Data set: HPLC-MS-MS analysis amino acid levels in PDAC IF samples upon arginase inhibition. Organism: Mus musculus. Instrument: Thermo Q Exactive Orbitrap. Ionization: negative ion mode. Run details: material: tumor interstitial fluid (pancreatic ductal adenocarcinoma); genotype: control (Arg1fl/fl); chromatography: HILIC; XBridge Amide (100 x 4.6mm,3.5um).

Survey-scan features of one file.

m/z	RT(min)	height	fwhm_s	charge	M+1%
146.9661	0.11	6.9e5	9	-	-
197.8080	0.11	4.0e5	8	-	-
195.8110	0.11	3.2e5	8	-	-
119.9470	0.11	2.4e5	31	-	-
257.8193	0.11	1.9e5	8	-	-
199.8051	0.11	1.7e5	9	-	-
135.9210	0.11	1.0e5	14	-	-
86.0000	0.11	8.5e4	6	-	-
121.9441	0.11	8.2e4	61	-	-
121.9997	0.11	6.2e4	213	-	-
66.0097	0.11	6.0e4	9	-	-
259.8161	0.11	5.4e4	11	-	-
98.0247	0.14	8.8e4	223	-	-
162.9399	0.14	5.8e4	9	-	-
191.8584	0.14	1.9e4	8	-	-
255.9267	0.14	1.9e4	45	-	-
154.8690	0.14	1.6e4	22	-	-
141.0111	0.16	8.8e4	23	-	-
141.0064	0.16	1.7e4	43	-	-
189.8616	0.16	1.6e4	91	-	-
142.0203	0.19	5.7e5	121	-	-
155.8658	0.19	7.6e4	34	-	-
141.0620	0.19	3.8e4	29	-	-
141.0092	0.19	3.2e4	26	-	-
121.0299	0.21	4.2e5	9	-	-
167.8368	0.21	2.3e5	110	-	-
153.8687	0.21	1.3e5	37	-	-
173.8289	0.21	3.1e4	96	-	-
114.9205	0.21	1.7e4	17	-	-
112.0517	0.24	4.9e5	6	-	-
73.0296	0.27	4.9e5	36	-	-
114.9363	0.29	1.3e5	59	-	-
171.9470	0.29	2.4e4	42	-	-
116.9344	0.32	6.2e4	64	-	-
114.9207	0.34	1.7e4	22	-	-
83.0254	0.37	3.6e5	33	-	-
99.0086	0.39	2.0e4	16	-	-
141.0116	0.42	6.6e4	34	-	-
105.0192	0.42	4.9e4	6	-	-
99.0084	0.50	1.9e4	19	-	-
